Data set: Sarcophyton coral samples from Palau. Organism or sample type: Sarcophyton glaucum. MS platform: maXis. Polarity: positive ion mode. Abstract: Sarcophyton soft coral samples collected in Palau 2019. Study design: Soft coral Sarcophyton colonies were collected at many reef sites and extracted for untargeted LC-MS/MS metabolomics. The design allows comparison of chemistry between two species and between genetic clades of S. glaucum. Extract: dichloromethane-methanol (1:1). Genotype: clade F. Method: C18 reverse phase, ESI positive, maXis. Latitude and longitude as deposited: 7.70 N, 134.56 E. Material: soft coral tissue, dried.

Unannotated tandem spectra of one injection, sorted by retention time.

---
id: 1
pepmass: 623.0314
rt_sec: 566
m_z: [289.9316,290.9168,331.9438,351.9513,353.9473,369.1959,393.9649,413.9712,415.9667,455.9837,457.9787,475.9898,477.9857,540.0040,541.0060,558.0151,621.4476,623.0323]
y: [51,44,93,60,38,63,165,128,104,158,49,178,320,816,102,266,68,999]

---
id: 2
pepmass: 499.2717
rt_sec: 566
m_z: [497.3926,499.2720]
y: [999,584]

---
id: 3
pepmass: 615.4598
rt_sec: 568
m_z: [84.9990,297.1946,299.1874,300.1912,359.2113,360.2149,361.2231,555.4387,612.5181,613.4427,613.5222,615.4597]
y: [53,80,234,57,999,222,56,51,254,41,159,908]

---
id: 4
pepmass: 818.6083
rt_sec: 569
m_z: [104.0801,146.9606,184.0546,185.0587,613.5529,635.5386,636.5395,759.5327,760.5362,761.5411,763.5089,798.6021,799.5980,815.5740,816.6052,818.6074]
y: [70,90,999,56,53,97,48,366,186,38,36,92,43,43,203,230]

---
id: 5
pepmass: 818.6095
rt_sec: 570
m_z: [104.0804,146.9604,184.0546,185.0587,613.5590,635.5382,636.5378,759.5342,760.5367,761.5403,763.5159,798.5995,799.5989,816.6055,818.6092]
y: [48,97,999,38,56,106,49,374,188,46,36,94,61,209,299]

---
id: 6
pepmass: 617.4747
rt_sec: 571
m_z: [301.2036,331.9444,359.2116,361.2263,362.2320,393.9633,413.9704,415.9677,455.9838,475.9905,477.9847,540.0038,557.4532,558.0144,558.4556,614.4459,615.4565,617.4749]
y: [61,29,86,124,31,48,28,32,37,47,75,179,226,74,88,28,114,999]

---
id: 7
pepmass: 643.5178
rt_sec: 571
m_z: [119.0606,147.0964,189.1455,243.1972,245.2126,262.2390,263.2436,264.2550,280.2526,385.1929,500.4796,501.4829,502.4932,518.4906,519.4937,520.5018,640.4459,641.4445]
y: [53,69,90,66,52,663,171,93,235,57,999,414,114,993,338,192,98,200]

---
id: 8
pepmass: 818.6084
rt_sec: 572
m_z: [86.0679,104.0803,146.9599,184.0549,185.0587,613.5544,635.5370,636.5415,759.5330,760.5365,761.5369,763.5155,798.5981,799.6027,815.5685,816.6010,818.6091]
y: [43,60,138,999,52,64,165,63,432,218,61,31,104,59,50,214,356]

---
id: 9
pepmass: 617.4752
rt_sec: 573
m_z: [301.2034,302.2086,359.2101,361.2268,362.2320,393.9647,413.9703,455.9826,475.9895,477.9846,540.0035,557.4524,558.0163,558.4553,559.4573,614.4438,615.4582,617.4748]
y: [60,11,15,120,30,22,15,18,20,41,96,205,29,82,14,20,39,999]

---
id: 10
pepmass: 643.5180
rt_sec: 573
m_z: [133.0784,147.0947,189.1454,243.1964,262.2393,263.2435,264.2543,280.2513,339.1839,385.1957,500.4787,501.4840,502.4928,518.4899,519.4952,520.5024,640.4561,641.4418]
y: [80,81,89,150,582,134,90,230,76,72,999,357,185,939,375,209,152,211]

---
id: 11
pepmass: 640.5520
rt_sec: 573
m_z: [109.0747,133.0784,147.0944,189.1446,243.1960,262.2396,263.2429,280.2526,339.1859,353.2004,383.2128,384.2150,385.1898,500.4788,501.4837,518.4910,519.4961,638.5372]
y: [85,97,98,131,182,651,90,208,97,268,313,95,142,999,279,905,268,118]

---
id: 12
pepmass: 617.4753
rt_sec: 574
m_z: [301.2028,331.9445,359.2114,361.2281,362.2307,393.9640,413.9739,415.9653,455.9827,475.9893,477.9857,540.0043,557.4525,558.0154,558.4564,614.4440,615.4560,617.4752]
y: [56,27,32,151,29,62,30,36,36,59,76,210,218,70,79,41,81,999]

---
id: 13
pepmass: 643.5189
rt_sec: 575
m_z: [95.0580,256.2505,262.2404,263.2423,264.2570,280.2508,281.2556,354.2062,385.1930,500.4799,501.4848,502.4913,518.4907,519.4936,520.5056,521.5089,640.4554,641.4464]
y: [46,56,631,137,109,307,52,63,72,999,344,181,970,355,199,54,125,159]

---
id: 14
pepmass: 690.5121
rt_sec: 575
m_z: [275.1854,325.2656,374.2957,375.2993,376.3081,438.2960,439.2983,440.2972,555.4778,625.4427,626.5129,627.5145,628.5206,687.4845,688.4837,690.5109]
y: [15,12,140,37,15,314,91,15,10,10,260,126,25,48,17,999]

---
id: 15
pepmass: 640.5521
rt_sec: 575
m_z: [243.1977,262.2404,263.2439,264.2533,280.2525,353.2008,354.2010,355.1806,383.2118,385.1917,500.4797,501.4830,502.4942,518.4896,519.4964,520.5042,625.5051,638.5366]
y: [48,735,87,50,300,363,93,49,109,62,999,250,52,956,306,75,59,102]

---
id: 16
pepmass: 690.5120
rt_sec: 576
m_z: [152.0475,275.1868,325.2650,374.2943,375.2991,376.3089,438.2962,439.2996,440.2986,469.3909,610.5201,626.5125,627.5157,628.5207,675.4932,687.4857,688.4902,690.5120]
y: [12,16,21,185,45,26,367,113,24,12,11,281,133,28,12,48,24,999]

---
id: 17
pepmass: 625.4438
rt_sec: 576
m_z: [369.1960,370.1990,477.9850,540.0052,558.0148,622.0289,623.0314,625.4444]
y: [219,50,44,121,38,999,236,53]

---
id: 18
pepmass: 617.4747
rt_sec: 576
m_z: [299.1890,301.2035,331.9421,359.2150,361.2268,393.9649,413.9735,415.9664,455.9825,475.9892,477.9853,540.0034,555.4356,557.4523,558.0160,558.4579,615.4615,617.4747]
y: [59,85,68,70,164,140,79,74,107,148,190,614,57,281,219,123,218,999]

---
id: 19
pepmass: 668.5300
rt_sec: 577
m_z: [108.0214,147.9911,334.3021,352.3121,353.3169,355.2157,416.3114,417.3137,540.4734,541.4757,558.4823,559.4877,560.5013,609.4459,622.0283,665.5013,666.5146,668.5287]
y: [147,363,93,999,234,100,208,97,273,134,260,125,113,154,76,235,151,83]

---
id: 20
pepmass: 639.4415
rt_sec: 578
m_z: [262.2395,280.2511,353.2010,354.2046,355.2038,356.1866,367.1803,383.2140,385.1906,500.4793,501.4832,518.4908,519.4939,579.4359,636.5202,637.4351,637.5192,639.4402]
y: [312,78,692,172,52,26,44,40,30,435,65,378,59,33,28,56,25,999]

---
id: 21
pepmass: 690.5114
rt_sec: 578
m_z: [169.9754,187.1328,233.2091,251.2194,325.2639,364.2484,369.1913,374.2984,385.2289,438.2986,439.2984,449.2649,451.2711,626.5102,627.5137,687.4830,688.4869,690.5132]
y: [103,44,49,59,282,47,48,128,57,490,111,77,112,367,181,380,262,999]

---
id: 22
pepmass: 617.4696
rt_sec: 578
m_z: [289.9338,331.9436,351.9510,359.2121,361.2264,393.9651,413.9717,415.9686,455.9825,457.9798,475.9919,477.9845,540.0046,557.4542,558.0154,614.4460,615.4587,617.4743]
y: [91,108,80,109,138,179,136,163,190,90,225,408,999,166,304,76,281,759]

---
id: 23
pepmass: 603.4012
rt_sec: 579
m_z: [125.0702,133.0761,145.0792,147.0947,159.0943,161.1142,211.1310,285.2065,303.2180,319.2151,345.2306,347.2110,351.1847,352.1866,353.1971,600.4655,601.4750,603.4094]
y: [81,83,107,112,125,108,79,78,155,83,116,96,999,180,318,445,756,568]

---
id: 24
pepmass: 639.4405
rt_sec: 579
m_z: [133.0775,262.2396,263.2466,280.2508,333.2004,353.2011,354.2051,356.1865,367.1759,385.2245,500.4788,501.4862,518.4894,519.4955,581.4573,625.5099,637.4399,639.4406]
y: [36,315,26,172,29,614,160,33,27,40,465,66,468,67,28,31,90,999]

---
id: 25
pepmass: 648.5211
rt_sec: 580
m_z: [147.0946,263.2437,264.2560,265.2589,269.1765,279.1621,280.2502,297.1758,369.1987,502.4962,503.4981,504.4987,520.5052,521.5090,522.5162,585.4463,645.4712,646.4839]
y: [97,76,768,127,72,83,286,78,159,999,371,82,920,366,150,74,316,119]

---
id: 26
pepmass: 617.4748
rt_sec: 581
m_z: [301.2030,302.2054,351.9529,359.2112,361.2275,362.2297,393.9622,413.9722,415.9666,455.9842,475.9938,477.9861,540.0045,557.4531,558.0165,558.4581,615.4604,617.4752]
y: [60,14,13,30,198,40,27,19,19,22,28,55,121,138,51,62,86,999]

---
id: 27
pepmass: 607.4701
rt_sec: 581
m_z: [145.0793,171.0956,197.1185,219.1210,281.1769,299.1889,301.2020,303.2193,325.2059,351.1798,352.1875,352.3853,353.2001,355.1931,355.2202,604.4592,605.4169,607.4702]
y: [78,84,73,84,74,75,155,184,86,124,76,109,93,82,79,267,500,999]

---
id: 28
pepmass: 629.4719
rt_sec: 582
m_z: [135.0927,339.1834,340.1860,355.0627,359.2120,369.1956,370.2000,371.2133,372.2167,373.2295,374.2337,375.2338,571.4548,626.4471,626.5322,627.4568,627.5251,629.4744]
y: [54,292,58,51,62,186,184,105,55,415,103,59,77,604,266,891,193,999]

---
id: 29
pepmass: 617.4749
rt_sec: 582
m_z: [301.2024,302.2078,331.9459,361.2260,362.2304,393.9645,413.9719,415.9666,455.9821,475.9888,477.9866,540.0039,557.4528,558.0135,558.4559,559.4579,615.4603,617.4752]
y: [79,14,12,226,52,22,16,11,20,23,35,90,155,33,74,17,40,999]

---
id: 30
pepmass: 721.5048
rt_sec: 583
m_z: [137.0383,184.0546,185.0593,411.2092,450.2601,451.2765,452.2876,463.2419,465.2571,466.2591,467.2646,569.4479,571.4700,572.4691,717.5015,718.5145,719.5204,721.5041]
y: [16,94,10,12,9,27,11,12,144,48,10,18,19,8,8,94,139,999]
